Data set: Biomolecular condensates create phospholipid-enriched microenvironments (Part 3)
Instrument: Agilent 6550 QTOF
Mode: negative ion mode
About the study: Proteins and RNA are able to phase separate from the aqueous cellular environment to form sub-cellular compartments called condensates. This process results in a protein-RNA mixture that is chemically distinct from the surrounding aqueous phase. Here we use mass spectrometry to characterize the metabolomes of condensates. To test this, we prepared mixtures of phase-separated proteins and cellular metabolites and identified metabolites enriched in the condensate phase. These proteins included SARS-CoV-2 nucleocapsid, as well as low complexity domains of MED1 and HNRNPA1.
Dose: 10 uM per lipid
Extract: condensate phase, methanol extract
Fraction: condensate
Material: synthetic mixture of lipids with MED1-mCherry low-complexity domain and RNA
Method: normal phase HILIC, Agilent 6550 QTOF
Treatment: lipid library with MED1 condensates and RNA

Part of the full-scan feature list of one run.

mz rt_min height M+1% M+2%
343.249 1.43 2.1e4 - -
138.984 1.43 1.1e4 - -
486.229 1.45 4.0e4 - -
511.472 1.45 3.9e4 - -
313.239 1.45 3.6e4 - -
271.061 1.45 3.3e4 - -
409.167 1.45 2.6e4 - -
182.982 1.45 2.5e4 - -
630.483 1.45 2.5e4 - -
389.987 1.45 2.4e4 - -
686.420 1.45 2.1e4 - -
215.023 1.45 2.0e4 - -
197.049 1.45 1.9e4 - -
397.333 1.45 1.8e4 - -
700.436 1.45 1.7e4 - -
391.121 1.45 1.6e4 - -
132.900 1.45 1.6e4 - -
183.034 1.45 1.6e4 - -
135.972 1.45 1.6e4 - -
172.004 1.45 1.6e4 - -
172.997 1.45 1.6e4 - -
199.028 1.45 1.6e4 - -
239.059 1.45 1.5e4 - -
152.987 1.45 1.5e4 - -
640.399 1.45 1.4e4 - -
605.259 1.45 1.4e4 - -
477.103 1.45 1.2e4 - -
278.153 1.47 3.6e4 - -
535.247 1.47 3.1e4 39 44
374.244 1.47 2.8e4 - -
263.178 1.47 2.7e4 - -
369.195 1.47 2.4e4 - -
165.980 1.47 2.1e4 - -
371.190 1.47 2.0e4 - -
193.087 1.47 1.9e4 - -
362.171 1.47 1.9e4 - -
351.042 1.47 1.8e4 - -
137.892 1.47 1.5e4 - -
280.152 1.47 1.2e4 - -
307.202 1.48 4.1e4 - -
545.186 1.48 3.9e4 32 36
551.241 1.48 3.5e4 37 36
337.232 1.48 3.3e4 - -
305.189 1.48 3.2e4 - -
377.138 1.48 3.0e4 - -
520.026 1.48 2.6e4 - -
369.302 1.48 2.5e4 - -
406.291 1.48 2.2e4 - -
355.286 1.48 2.1e4 - -
405.290 1.48 2.1e4 - -
432.900 1.48 2.0e4 - -
347.149 1.48 1.7e4 - -
279.161 1.48 1.5e4 - -
466.181 1.48 1.4e4 - -
359.975 1.48 1.4e4 - -
316.043 1.48 1.3e4 - -
442.217 1.48 1.2e4 - -
135.895 1.50 3.9e4 - -
449.176 1.50 3.6e4 41 -
331.149 1.50 3.5e4 - -
157.124 1.50 2.8e4 - -
400.928 1.50 2.7e4 - -
386.283 1.50 2.4e4 - -
354.008 1.50 2.3e4 - -
329.037 1.50 2.0e4 - -
361.144 1.50 2.0e4 - -
343.134 1.50 1.9e4 - -
479.012 1.50 1.8e4 - -
307.157 1.50 1.7e4 - -
377.247 1.50 1.7e4 - -
311.221 1.50 1.6e4 - -
407.257 1.50 1.5e4 - -
429.015 1.50 1.5e4 - -
343.005 1.50 1.2e4 - -
355.171 1.50 1.1e4 - -
349.213 1.52 2.3e4 - -
285.207 1.52 2.3e4 - -
157.007 1.52 2.2e4 - -
409.270 1.52 2.0e4 - -
327.180 1.52 1.7e4 - -
418.272 1.52 1.7e4 - -
327.255 1.52 1.4e4 - -
434.881 1.53 4.0e4 - -
368.956 1.53 3.8e4 - -
209.155 1.53 3.2e4 - -
436.876 1.53 2.7e4 - -
207.139 1.53 2.2e4 - -
315.254 1.53 2.0e4 - -
499.009 1.53 2.0e4 - -
465.172 1.53 1.4e4 - -
433.006 1.53 1.3e4 - -
420.288 1.55 4.4e4 - -
397.949 1.55 3.9e4 - -
429.925 1.55 3.5e4 - -
342.266 1.55 3.2e4 - -
402.278 1.55 3.0e4 - -
300.013 1.55 3.0e4 - -
448.895 1.55 2.8e4 - -
270.208 1.55 2.7e4 - -
287.223 1.55 2.5e4 - -
243.087 1.55 2.3e4 - -
365.154 1.55 2.1e4 - -
399.945 1.55 2.0e4 - -
346.159 1.55 1.8e4 - -
450.891 1.55 1.7e4 - -
349.141 1.55 1.7e4 - -
287.149 1.55 1.5e4 - -
302.010 1.55 1.5e4 - -
241.144 1.55 1.5e4 - -
237.150 1.55 1.3e4 - -
406.304 1.56 3.9e4 33 36
406.900 1.56 3.2e4 - -
418.919 1.56 3.2e4 - -
367.974 1.56 2.8e4 - -
308.185 1.56 2.6e4 - -
223.134 1.56 2.0e4 - -
412.991 1.56 1.9e4 - -
456.958 1.56 1.8e4 - -
621.130 1.56 1.8e4 - -
194.990 1.56 1.6e4 - -
118.993 1.56 1.5e4 - -
359.003 1.56 1.4e4 - -
244.991 1.56 1.4e4 - -
192.993 1.56 1.2e4 - -
343.171 1.56 1.1e4 - -
327.142 1.56 9.8e3 - -
213.077 1.58 4.5e4 - -
330.091 1.58 4.4e4 - -
332.236 1.58 2.9e4 - -
633.355 1.58 2.5e4 - -
422.293 1.58 2.4e4 - -
391.010 1.58 2.1e4 - -
155.072 1.58 2.1e4 - -
340.000 1.58 1.6e4 - -
273.130 1.58 1.6e4 - -
132.955 1.58 1.5e4 - -
399.179 1.58 1.4e4 - -
441.003 1.58 1.4e4 - -
386.947 1.60 4.5e4 - -
336.000 1.60 4.2e4 - -
919.229 1.60 3.4e4 38 -
273.096 1.60 2.4e4 - -
374.928 1.60 2.2e4 - -
170.947 1.60 2.1e4 - -
347.007 1.60 1.7e4 - -
658.063 1.60 1.5e4 - -
336.999 1.60 1.4e4 - -
225.010 1.60 1.3e4 - -
225.044 1.60 1.3e4 - -
505.005 1.60 1.2e4 - -
627.137 1.61 3.8e4 - -
368.920 1.61 2.5e4 - -
554.903 1.61 2.2e4 - -
425.993 1.61 1.8e4 - -
941.209 1.61 1.5e4 - -
162.021 1.61 1.5e4 - -
252.017 1.61 1.4e4 - -
433.219 1.61 1.4e4 - -
330.164 1.61 1.3e4 - -
383.007 1.63 4.3e4 - -
524.927 1.63 3.8e4 - -
431.220 1.63 3.5e4 - -
198.993 1.63 3.2e4 - -
328.169 1.63 2.9e4 - -
340.045 1.63 2.8e4 - -
329.233 1.63 1.4e4 - -
201.077 1.63 1.2e4 - -
417.073 1.65 3.7e4 - -
422.002 1.65 3.6e4 44 -
230.984 1.65 3.5e4 - -
485.999 1.65 3.4e4 - -
366.995 1.65 3.3e4 - -
217.072 1.65 2.5e4 - -
298.034 1.65 1.9e4 - -
267.016 1.65 1.5e4 - -
248.021 1.65 1.5e4 - -
173.054 1.65 1.5e4 - -
282.040 1.66 3.5e4 - -
336.948 1.66 3.4e4 - -
376.996 1.66 2.4e4 - -
692.401 1.66 1.5e4 - -
122.976 1.66 1.5e4 - -
348.230 1.68 2.3e4 - -
942.494 1.71 4.5e4 - -
233.078 1.73 3.8e4 - -
300.021 1.80 2.6e4 - -
319.114 1.83 2.8e4 - -
252.942 1.83 2.7e4 - -
562.492 1.83 2.6e4 - -
329.922 1.86 4.5e4 - -
276.932 1.86 4.4e4 - -
311.912 1.86 4.2e4 - -
261.072 1.86 2.3e4 - -
288.909 1.88 4.2e4 - -
290.013 1.90 3.2e4 - -
369.059 1.95 4.2e4 - -
200.987 1.95 3.3e4 - -
197.014 1.95 3.2e4 - -
253.145 1.95 2.7e4 - -
182.998 1.96 4.1e4 - -
96.960 1.96 4.0e4 - -
231.017 1.96 3.9e4 - -
245.103 1.96 3.8e4 - -
132.955 1.96 3.3e4 - -
358.053 1.96 2.8e4 - -
217.072 1.96 2.2e4 - -
282.041 1.98 4.4e4 - -
296.064 1.98 3.7e4 - -
241.075 1.98 2.4e4 - -
235.007 1.98 2.2e4 - -
391.010 1.98 2.2e4 - -
252.016 2.00 3.2e4 - -
184.020 2.00 3.0e4 - -
329.155 2.00 2.8e4 - -
419.019 2.01 2.9e4 - -
328.168 2.01 2.7e4 - -
431.220 2.03 4.3e4 - -
227.044 2.03 3.0e4 - -
194.906 2.03 2.3e4 - -
346.159 2.03 2.2e4 - -
311.912 2.06 3.3e4 - -
331.919 2.06 3.3e4 - -
329.922 2.06 3.0e4 - -
276.932 2.06 2.9e4 - -
228.161 2.06 2.4e4 - -
389.039 2.06 1.7e4 - -
1034.991 2.09 4.5e4 - -
252.943 2.09 2.3e4 - -
289.255 2.09 2.1e4 - -
342.006 2.11 3.4e4 - -
144.992 2.11 2.1e4 - -
137.997 2.14 4.0e4 - -
571.015 2.18 2.8e4 - -
316.043 2.18 2.5e4 - -
281.039 2.18 2.3e4 - -
573.012 2.18 1.8e4 - -
807.545 2.18 1.6e4 - -
325.044 2.19 2.3e4 - -
218.943 2.19 2.0e4 - -
353.214 2.19 1.6e4 - -
179.999 2.21 2.0e4 - -
275.152 2.21 1.8e4 - -
809.549 2.26 3.2e4 56 -
390.187 2.28 2.4e4 - -
193.980 2.28 1.7e4 - -
140.977 2.29 3.5e4 - -
539.041 2.29 2.7e4 - -
96.922 2.29 2.2e4 - -
72.943 2.29 1.4e4 - -
170.994 2.31 3.1e4 - -
314.068 2.31 1.9e4 - -
195.977 2.31 1.8e4 - -
220.939 2.31 1.5e4 - -
151.024 2.33 1.4e4 - -
369.007 2.34 2.0e4 - -
142.974 2.38 3.3e4 - -
87.973 2.39 2.4e4 - -
376.224 2.39 2.4e4 - -
297.111 2.39 2.2e4 - -
70.946 2.39 2.1e4 - -
250.955 2.39 1.7e4 - -
89.970 2.39 1.6e4 - -
411.036 2.41 2.0e4 - -
256.058 2.41 1.6e4 - -
433.218 2.41 1.6e4 - -
541.037 2.41 1.6e4 - -
353.215 2.41 1.4e4 - -
207.061 2.42 2.7e4 - -
177.077 2.42 1.8e4 - -
72.993 2.42 1.7e4 - -
219.089 2.42 1.5e4 - -
792.503 2.44 3.6e4 47 -
248.128 2.44 3.1e4 - -
208.028 2.44 1.7e4 - -
573.182 2.46 3.6e4 - -
204.051 2.46 3.5e4 - -
163.025 2.46 3.4e4 - -
234.064 2.46 1.5e4 - -
733.502 2.48 4.4e4 - -
511.182 2.48 3.7e4 - -
177.041 2.48 1.8e4 - -
759.518 2.49 4.0e4 50 -
569.273 2.49 2.7e4 - -
469.135 2.49 2.1e4 - -
226.040 2.51 2.1e4 - -
427.030 2.51 2.0e4 - -
276.137 2.52 3.7e4 - -
129.015 2.52 3.7e4 - -
184.976 2.52 2.1e4 - -
318.985 2.52 1.5e4 - -
213.016 2.54 1.9e4 - -
258.037 2.54 1.6e4 - -
734.501 2.56 3.6e4 - -
319.115 2.56 2.3e4 - -
307.033 2.56 2.2e4 - -
305.022 2.56 2.1e4 - -
184.038 2.57 2.1e4 - -
342.009 2.59 3.4e4 - -
247.116 2.59 2.9e4 - -
683.273 2.59 2.8e4 - -
259.096 2.59 2.5e4 - -
198.975 2.61 2.3e4 - -
554.273 2.61 2.0e4 - -
228.029 2.62 3.7e4 - -
629.247 2.62 2.9e4 - -
289.271 2.62 2.9e4 - -
198.977 2.62 2.4e4 - -
215.998 2.62 2.4e4 - -
120.067 2.62 2.3e4 - -
173.056 2.64 4.5e4 - -
436.024 2.64 4.3e4 - -
230.984 2.64 4.3e4 - -
135.895 2.64 3.7e4 - -
144.030 2.64 3.6e4 - -
199.012 2.64 2.8e4 - -
1293.797 2.64 2.8e4 - -
775.363 2.66 4.0e4 - -
270.986 2.66 4.0e4 - -
1037.592 2.66 3.2e4 - -
171.043 2.66 3.1e4 - -
302.994 2.66 2.9e4 - -
1011.577 2.66 2.7e4 - -
252.999 2.67 3.6e4 - -
234.064 2.69 2.8e4 - -
332.174 2.71 3.2e4 - -
151.061 2.71 2.7e4 - -
885.360 2.71 2.2e4 - -
1101.608 2.71 2.2e4 - -
298.033 2.72 1.9e4 - -
342.009 2.77 2.8e4 - -
235.004 2.79 2.8e4 - -
170.993 2.79 2.2e4 - -
132.954 2.79 2.0e4 - -
389.049 2.79 1.9e4 - -
417.071 2.81 4.4e4 - -
165.020 2.81 1.9e4 - -
200.988 2.85 2.6e4 - -
252.015 2.85 2.5e4 - -
158.939 2.87 2.2e4 - -
249.978 2.89 3.1e4 - -
213.009 2.90 2.4e4 - -
335.036 2.90 2.3e4 - -
325.178 2.92 2.2e4 - -
424.061 2.94 3.8e4 - -
80.965 2.94 2.9e4 - -
215.031 2.94 2.4e4 - -
340.003 2.96 2.4e4 - -
100.004 2.97 2.7e4 - -
414.081 2.99 2.8e4 - -
346.999 3.04 3.1e4 - -
130.993 3.04 2.9e4 - -
639.085 3.05 3.0e4 - -
333.035 3.09 2.7e4 - -
252.015 3.10 2.2e4 - -
72.993 3.22 2.9e4 - -
235.004 3.22 2.4e4 - -
393.011 3.27 3.3e4 - -
789.361 3.27 2.9e4 - -
389.014 3.27 2.7e4 - -
384.981 3.29 3.3e4 - -
168.988 3.29 3.0e4 - -
130.945 3.29 2.6e4 - -
333.036 3.30 2.5e4 - -
328.042 3.32 3.4e4 - -
227.202 3.32 3.4e4 - -
118.993 3.33 3.1e4 - -
340.003 3.35 2.5e4 - -
316.042 3.42 2.6e4 - -
215.032 3.43 3.2e4 - -
335.044 3.52 3.6e4 - -
445.073 3.90 2.6e4 - -
393.012 4.01 2.6e4 - -
114.934 4.10 3.2e4 - -
571.288 4.11 3.2e4 - -
241.108 4.11 2.8e4 - -
170.082 4.15 2.7e4 - -
491.128 4.18 4.4e4 - -
146.041 4.31 2.6e4 - -
289.514 4.38 3.2e4 - -
187.073 4.44 3.5e4 - -
293.176 4.46 3.5e4 - -
393.011 4.54 2.7e4 - -
333.036 4.59 2.6e4 - -
379.252 4.82 2.8e4 - -
158.106 4.91 2.6e4 - -
138.971 4.92 3.8e4 - -
232.980 4.94 2.5e4 - -
289.469 4.96 3.2e4 - -
188.983 4.99 3.6e4 - -
417.071 5.05 2.6e4 - -
194.990 5.07 2.6e4 - -
351.220 5.09 2.4e4 - -
742.538 5.37 3.0e4 - -
1034.629 5.37 2.5e4 - -
1006.597 5.42 3.4e4 - -
351.220 5.44 2.5e4 - -
688.491 5.47 3.1e4 - -
290.099 5.52 3.5e4 - -
445.074 5.54 3.2e4 - -
157.123 5.58 2.6e4 - -
